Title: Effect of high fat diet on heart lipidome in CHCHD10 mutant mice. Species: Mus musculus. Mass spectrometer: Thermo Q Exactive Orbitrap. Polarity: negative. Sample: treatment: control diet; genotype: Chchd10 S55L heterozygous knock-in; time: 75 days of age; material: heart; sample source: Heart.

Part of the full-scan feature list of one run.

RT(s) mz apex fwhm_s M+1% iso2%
11 320.8868 9.4e4 20 - -
11 241.8994 4.2e4 8 - -
12 214.8803 6.3e4 14 - -
80 304.9145 1.1e5 99 - -
99 242.9438 5.0e4 95 - -
108 628.0574 2.2e5 7 25 11
108 690.0287 6.9e4 6 - -
108 712.0113 4.6e4 6 - -
109 806.1335 6.7e4 7 38 -
109 989.3231 5.8e4 6 - -
109 670.0490 5.5e4 5 - -
109 696.0455 4.5e4 6 27 -
109 1151.3762 4.5e4 6 - -
110 565.0486 2.5e5 6 - -
110 533.1061 1.9e5 6 15 -
110 613.1407 1.6e5 5 21 -
110 325.1848 1.5e5 105 - -
110 560.0809 1.2e5 6 - -
110 536.0695 8.4e4 6 24 -
110 507.0843 7.7e4 6 - -
110 629.1362 7.6e4 6 27 -
110 827.2691 7.5e4 5 39 -
110 327.0106 7.0e4 5 - -
110 542.0703 6.3e4 7 - -
110 297.1534 5.8e4 104 - -
110 231.0877 4.3e4 91 - -
111 336.0164 4.2e5 7 - -
111 272.0448 2.9e5 5 - -
111 253.0502 2.5e5 5 - -
111 553.1289 2.3e5 6 22 -
111 231.9318 2.1e5 5 - -
111 305.0645 1.8e5 5 - -
111 337.0780 1.7e5 5 - -
111 325.0712 1.4e5 5 - -
111 298.0240 1.3e5 5 - -
111 308.0990 1.3e5 11 - -
111 267.0659 1.3e5 4 - -
111 300.0491 1.2e5 16 - -
111 239.0346 1.2e5 5 - -
111 353.0486 1.2e5 5 - -
111 665.2155 1.1e5 5 - -
111 711.2212 1.0e5 5 35 -
111 299.0379 9.9e4 4 - -
111 536.1148 8.3e4 6 - -
111 290.1725 8.2e4 6 - -
111 362.0511 7.8e4 6 - -
111 322.0450 6.7e4 7 - -
111 323.0287 6.5e4 7 - -
111 289.0333 6.3e4 14 - -
111 230.1512 6.3e4 6 - -
111 369.0432 6.1e4 5 - -
111 258.0385 5.9e4 5 - -
111 752.2481 5.7e4 5 - -
111 357.9983 5.4e4 9 - -
111 446.0986 4.8e4 5 - -
111 313.0446 4.6e4 5 - -
113 346.0559 5.5e5 16 - -
113 300.0397 3.8e5 7 - -
113 549.1680 2.8e5 6 19 -
113 225.0995 2.1e5 8 - -
113 340.9888 1.9e5 8 - -
113 325.1075 1.9e5 6 37 -
113 324.0943 1.7e5 8 - -
113 313.0309 9.9e4 6 - -
113 274.1775 9.5e4 6 - -
113 254.0342 8.9e4 12 - -
113 503.1624 7.6e4 5 - -
113 243.0276 6.3e4 6 - -
113 241.0921 6.2e4 6 - -
113 539.1391 5.8e4 6 - -
114 302.1013 2.6e5 7 - -
114 296.9995 4.6e4 6 - -
115 263.0974 2.7e5 5 - -
115 307.1239 1.9e5 5 - -
115 364.8698 1.0e5 8 - -
115 348.8961 1.0e5 6 - -
115 369.0220 6.6e4 15 - -
115 644.0316 5.4e4 10 - -
115 378.0976 5.1e4 7 - -
116 328.0588 3.0e5 8 - -
116 286.1022 2.6e5 4 - -
116 313.1132 2.5e5 5 - -
116 258.0620 2.3e5 6 - -
116 272.0877 2.2e5 7 - -
116 387.1149 2.1e5 7 - -
116 280.9085 1.8e5 7 - -
116 341.1088 1.5e5 7 - -
116 241.9605 1.3e5 6 - -
116 296.8825 1.2e5 7 - -
116 384.9962 1.1e5 7 - -
116 206.1033 1.1e5 9 - -
116 373.9720 1.0e5 13 - -
116 336.0260 9.7e4 7 - -
116 343.1247 9.4e4 6 - -
116 338.8671 9.2e4 5 - -
116 257.0434 9.2e4 12 - -
116 299.0969 8.6e4 7 - -
116 254.9059 7.9e4 5 - -
116 308.0724 7.5e4 15 - -
116 354.8413 7.3e4 5 - -
116 339.9684 5.9e4 7 - -
116 204.0044 5.6e4 7 - -
117 377.0856 4.9e5 6 - -
117 298.1137 4.7e5 6 - -
117 352.1220 4.6e5 5 - -
117 251.0321 3.8e5 5 - -
117 281.0214 3.6e5 6 - -
117 283.1137 3.0e5 6 - -
117 203.9946 2.9e5 7 - -
117 323.0886 2.8e5 7 - -
117 229.0231 2.7e5 8 - -
117 366.9650 2.5e5 5 - -
117 233.0779 2.4e5 7 - -
117 214.0486 2.1e5 11 - -
117 267.9631 2.0e5 8 - -
117 251.9893 1.9e5 7 - -
117 218.9943 1.9e5 7 - -
117 429.1265 1.8e5 9 - -
117 375.8915 1.6e5 5 - -
117 349.8888 1.6e5 5 - -
117 224.9590 1.6e5 6 - -
117 365.9724 1.5e5 6 - -
117 522.8885 1.4e5 6 - -
117 257.9346 1.4e5 6 - -
117 453.0731 1.4e5 5 - -
117 365.8625 1.4e5 5 - -
117 205.9918 1.2e5 5 - -
117 420.9053 1.2e5 5 - -
117 282.0109 1.2e5 6 - -
117 343.9438 1.1e5 7 - -
117 427.9049 1.1e5 6 - -
117 491.0294 1.1e5 6 - -
117 450.9266 1.1e5 6 - -
117 381.9467 1.1e5 5 - -
117 443.8793 1.0e5 7 - -
117 429.0074 1.0e5 5 - -
117 446.0845 1.0e5 6 - -
117 294.0170 1.0e5 6 - -
117 444.8725 1.0e5 7 - -
117 353.0267 1.0e5 5 - -
117 506.9141 7.7e4 9 - -
117 512.8594 6.9e4 5 - -
117 381.1102 4.2e4 8 - -
118 357.0891 5.3e5 10 - -
118 215.0328 5.3e5 7 - -
118 269.0546 5.0e5 7 - -
118 507.9068 4.9e5 6 - -
118 330.9985 4.9e5 7 - -
118 466.1236 3.8e5 8 - -
118 330.0469 3.7e5 8 - -
118 413.1427 3.6e5 5 - -
118 295.0006 3.5e5 8 - -
118 360.9106 3.3e5 6 - -
118 229.0119 3.2e5 21 - -
118 344.9364 3.1e5 6 - -
118 258.0751 3.0e5 7 - -
118 354.9654 2.8e5 6 - -
118 513.9619 2.8e5 6 - -
118 403.0472 2.7e5 6 - -
118 284.0414 2.6e5 8 - -
118 314.0874 2.6e5 7 - -
118 330.0696 2.5e5 8 - -
118 383.1145 2.4e5 11 - -
118 488.0024 2.3e5 7 - -
118 359.9177 2.2e5 7 - -
118 362.9078 2.0e5 6 - -
118 404.9302 2.0e5 6 - -
118 509.9042 2.0e5 6 - -
118 256.0595 2.0e5 7 - -
118 264.9345 1.9e5 7 - -
118 525.8790 1.9e5 6 - -
118 376.9940 1.9e5 7 - -
118 438.9268 1.9e5 6 - -
118 444.9816 1.9e5 6 - -
118 361.0202 1.9e5 5 - -
118 581.0183 1.9e5 3 - -
118 491.9333 1.8e5 5 - -
118 315.0247 1.8e5 7 - -
118 325.1254 1.8e5 5 - -
118 243.9661 1.7e5 8 - -
118 504.0865 1.7e5 6 - -
118 491.9801 1.7e5 3 - -
118 337.0533 1.7e5 7 - -
118 523.9906 1.6e5 6 - -
118 285.1127 1.6e5 7 - -
118 520.0598 1.6e5 7 - -
118 327.0293 1.6e5 9 - -
118 434.9524 1.6e5 6 - -
118 370.9398 1.6e5 6 - -
118 435.9712 1.6e5 6 - -
118 315.0715 1.6e5 8 - -
118 290.0108 1.6e5 6 - -
118 418.8692 1.6e5 5 - -
118 222.0982 1.5e5 6 - -
118 539.9652 1.5e5 6 - -
118 509.9422 1.5e5 5 - -
118 219.9785 1.5e5 6 - -
118 460.9555 1.5e5 5 - -
118 278.0428 1.4e5 7 - -
118 284.0986 1.4e5 5 - -
